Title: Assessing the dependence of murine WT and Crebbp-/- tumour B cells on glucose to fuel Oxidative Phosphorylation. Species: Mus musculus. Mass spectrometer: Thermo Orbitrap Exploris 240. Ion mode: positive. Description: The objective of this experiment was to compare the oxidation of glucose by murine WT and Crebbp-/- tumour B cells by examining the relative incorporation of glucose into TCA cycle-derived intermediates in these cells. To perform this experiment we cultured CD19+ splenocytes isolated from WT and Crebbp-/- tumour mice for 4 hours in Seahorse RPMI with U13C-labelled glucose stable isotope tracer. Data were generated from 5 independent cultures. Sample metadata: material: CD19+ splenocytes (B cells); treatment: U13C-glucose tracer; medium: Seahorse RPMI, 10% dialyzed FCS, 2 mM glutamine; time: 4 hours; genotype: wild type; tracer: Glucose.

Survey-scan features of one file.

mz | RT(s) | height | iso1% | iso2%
460.270 | 83 | 1.1e6 | - | -
719.561 | 83 | 9.9e5 | - | -
432.238 | 84 | 1.1e8 | 27 | 4
415.212 | 84 | 8.7e7 | 28 | 4
686.574 | 84 | 2.4e7 | 42 | 10
713.609 | 84 | 6.9e6 | - | -
685.578 | 84 | 6.0e6 | - | -
737.580 | 84 | 3.6e6 | 46 | 12
281.138 | 84 | 3.2e6 | 16 | -
811.669 | 84 | 1.7e6 | 51 | -
387.311 | 84 | 1.0e6 | 33 | -
119.085 | 85 | 1.5e6 | 14 | -
813.685 | 86 | 1.8e6 | 52 | -
76.286 | 86 | 1.2e6 | - | -
524.371 | 90 | 5.3e7 | 29 | 5
400.342 | 90 | 1.1e7 | 23 | 3
510.356 | 90 | 3.9e6 | 23 | -
522.356 | 90 | 3.3e6 | 26 | -
163.133 | 90 | 1.1e6 | - | -
496.340 | 90 | 5.3e7 | 27 | 4
482.324 | 90 | 1.2e6 | 23 | -
482.361 | 90 | 1.1e6 | - | -
372.311 | 92 | 3.8e6 | 21 | -
343.296 | 93 | 1.6e6 | 18 | -
344.280 | 93 | 1.0e6 | 21 | -
239.139 | 94 | 2.9e6 | 14 | -
185.128 | 94 | 1.7e6 | - | -
228.123 | 94 | 1.3e6 | - | -
505.222 | 94 | 1.0e6 | - | -
165.112 | 94 | 9.7e5 | - | -
114.091 | 95 | 6.0e6 | 5 | -
192.159 | 95 | 1.0e6 | - | -
260.186 | 95 | 9.8e5 | - | -
185.097 | 96 | 3.6e6 | 11 | -
172.116 | 97 | 1.3e6 | 7 | -
186.124 | 97 | 9.9e5 | 14 | -
171.113 | 98 | 1.5e7 | 8 | 1
104.071 | 98 | 9.6e6 | - | -
194.085 | 98 | 2.9e6 | - | -
194.118 | 98 | 2.8e6 | - | -
220.118 | 98 | 1.3e6 | 9 | 31
190.107 | 99 | 1.7e6 | 10 | -
212.095 | 101 | 1.2e8 | 8 | 5
104.071 | 101 | 9.5e6 | 5 | -
213.095 | 102 | 9.9e5 | - | -
95.061 | 103 | 1.3e6 | - | -
369.352 | 103 | 1.1e6 | 31 | 5
194.118 | 104 | 2.6e6 | 19 | -
112.087 | 104 | 2.1e6 | - | -
118.086 | 104 | 1.1e6 | - | -
423.183 | 105 | 2.5e6 | 16 | 9
250.051 | 105 | 1.5e6 | 9 | 7
656.253 | 105 | 1.2e6 | 21 | -
172.097 | 106 | 1.3e6 | 10 | -
315.159 | 106 | 1.3e6 | 15 | -
445.165 | 107 | 3.8e6 | 14 | 8
192.138 | 108 | 9.8e5 | - | -
192.138 | 111 | 1.0e6 | - | -
104.071 | 113 | 6.4e6 | - | -
496.340 | 114 | 2.3e6 | 26 | -
104.071 | 116 | 5.3e6 | - | -
118.086 | 122 | 9.9e5 | - | -
150.128 | 142 | 1.1e6 | - | -
161.107 | 147 | 7.9e6 | - | -
164.143 | 147 | 1.5e6 | - | -
147.092 | 149 | 4.4e6 | - | -
122.097 | 150 | 3.6e6 | - | -
202.078 | 150 | 1.3e6 | - | -
703.575 | 154 | 1.1e6 | 47 | 9
161.107 | 155 | 1.4e7 | 11 | -
147.092 | 155 | 8.1e6 | 10 | -
175.123 | 155 | 5.2e6 | 13 | -
108.081 | 155 | 2.3e6 | 8 | -
164.143 | 155 | 2.1e6 | 11 | -
136.112 | 155 | 2.0e6 | 10 | -
150.128 | 155 | 1.8e6 | 10 | -
98.071 | 155 | 1.7e6 | - | -
124.087 | 155 | 1.1e6 | - | -
400.342 | 156 | 4.9e6 | 25 | -
122.097 | 156 | 4.5e6 | 8 | -
202.078 | 156 | 1.6e6 | - | -
400.244 | 156 | 1.5e6 | 20 | -
151.097 | 156 | 1.3e6 | - | -
244.191 | 156 | 1.0e6 | 14 | -
496.340 | 157 | 5.8e7 | 27 | 4
524.371 | 157 | 4.1e7 | 30 | 5
239.139 | 157 | 8.3e6 | 13 | 1
302.305 | 157 | 3.7e6 | - | -
96.045 | 157 | 3.3e6 | - | -
510.356 | 157 | 3.3e6 | 28 | -
228.123 | 157 | 3.1e6 | - | -
372.311 | 157 | 2.8e6 | 24 | -
522.356 | 157 | 2.5e6 | 27 | -
482.324 | 157 | 1.8e6 | 25 | -
482.361 | 157 | 1.7e6 | - | -
303.309 | 157 | 1.3e6 | - | -
262.144 | 157 | 1.3e6 | - | -
343.296 | 157 | 1.2e6 | - | -
118.086 | 158 | 1.2e7 | 6 | -
326.378 | 158 | 9.7e6 | 25 | 3
185.097 | 158 | 8.3e6 | 9 | -
123.055 | 158 | 6.0e6 | - | -
171.113 | 158 | 4.3e6 | - | -
104.071 | 158 | 3.7e6 | - | -
260.186 | 158 | 2.1e6 | - | -
110.065 | 158 | 1.4e6 | - | -
332.331 | 162 | 1.6e6 | 23 | 3
112.087 | 163 | 1.4e6 | 7 | -
212.095 | 167 | 3.3e7 | - | -
214.091 | 167 | 1.5e6 | 9 | -
202.078 | 167 | 1.3e6 | - | -
171.113 | 170 | 3.2e6 | - | -
445.165 | 171 | 1.0e6 | 13 | 7
202.078 | 172 | 1.4e6 | - | -
304.300 | 174 | 4.0e6 | - | -
232.154 | 176 | 1.3e6 | 13 | -
220.118 | 178 | 1.4e6 | - | -
98.071 | 187 | 1.1e6 | - | -
161.107 | 188 | 2.5e6 | - | -
268.104 | 188 | 2.4e6 | 12 | 6
202.078 | 189 | 1.3e6 | - | -
212.095 | 193 | 3.2e7 | - | -
171.113 | 193 | 3.2e6 | - | -
204.123 | 193 | 2.3e6 | - | -
214.091 | 193 | 1.5e6 | 8 | -
161.107 | 195 | 2.5e6 | - | -
212.095 | 200 | 3.3e7 | - | -
204.123 | 200 | 3.0e6 | - | -
161.107 | 206 | 2.6e6 | - | -
214.091 | 206 | 1.5e6 | - | -
204.123 | 211 | 3.6e6 | - | -
218.139 | 211 | 1.5e6 | 15 | -
204.123 | 215 | 3.7e6 | - | -
104.071 | 216 | 4.2e6 | - | -
104.071 | 218 | 4.0e6 | - | -
214.091 | 221 | 1.4e6 | - | -
112.087 | 225 | 9.9e5 | - | -
104.071 | 230 | 4.1e6 | - | -
161.107 | 230 | 2.6e6 | - | -
214.091 | 231 | 1.4e6 | - | -
204.123 | 236 | 4.2e6 | - | -
202.078 | 236 | 1.4e6 | - | -
239.106 | 241 | 4.3e6 | 11 | 5
450.194 | 241 | 9.7e5 | 18 | 9
204.123 | 243 | 6.5e6 | - | -
104.071 | 247 | 4.4e6 | - | -
204.123 | 250 | 1.0e7 | - | -
112.087 | 251 | 9.9e5 | - | -
161.107 | 253 | 2.6e6 | - | -
214.091 | 255 | 1.4e6 | - | -
132.102 | 257 | 1.6e6 | 8 | -
161.107 | 258 | 2.5e6 | - | -
161.107 | 261 | 2.5e6 | - | -
104.071 | 263 | 4.9e6 | - | -
112.087 | 263 | 1.3e6 | - | -
205.126 | 265 | 3.3e6 | - | -
212.095 | 270 | 2.9e7 | - | -
161.107 | 270 | 2.8e6 | - | -
112.087 | 270 | 1.1e6 | - | -
204.123 | 271 | 5.2e7 | 10 | 1
118.086 | 274 | 2.9e6 | - | -
104.071 | 275 | 4.2e6 | - | -
202.078 | 277 | 1.4e6 | - | -
112.087 | 277 | 1.3e6 | - | -
161.107 | 278 | 2.5e6 | - | -
118.086 | 280 | 5.3e6 | - | -
104.071 | 282 | 4.1e6 | - | -
214.091 | 283 | 1.7e6 | - | -
132.102 | 283 | 1.7e6 | 6 | -
104.071 | 288 | 4.6e6 | - | -
104.071 | 291 | 4.4e6 | - | -
112.087 | 299 | 1.1e6 | - | -
112.087 | 302 | 1.2e6 | - | -
248.149 | 303 | 1.6e6 | 12 | -
214.091 | 306 | 1.5e6 | - | -
194.085 | 309 | 1.0e6 | - | -
104.071 | 311 | 5.0e6 | - | -
104.071 | 318 | 5.3e6 | - | -
112.087 | 328 | 1.3e6 | - | -
126.137 | 329 | 2.1e6 | - | -
171.113 | 330 | 5.2e6 | - | -
194.118 | 330 | 1.0e6 | - | -
126.137 | 331 | 4.0e6 | - | -
104.071 | 332 | 5.4e6 | 5 | -
194.118 | 332 | 1.1e6 | - | -
126.137 | 336 | 9.4e6 | - | -
80.131 | 336 | 1.7e6 | - | -
212.095 | 337 | 4.9e7 | - | -
214.091 | 338 | 2.5e6 | - | -
112.087 | 338 | 1.4e6 | - | -
194.085 | 338 | 1.4e6 | - | -
126.137 | 340 | 1.7e7 | 8 | -
80.131 | 342 | 6.5e6 | - | -
161.107 | 342 | 1.8e6 | - | -
112.087 | 342 | 1.5e6 | - | -
202.078 | 343 | 1.5e6 | - | -
118.086 | 343 | 1.2e6 | - | -
171.113 | 344 | 5.6e6 | - | -
126.137 | 345 | 5.3e7 | - | -
194.085 | 345 | 2.4e6 | 9 | -
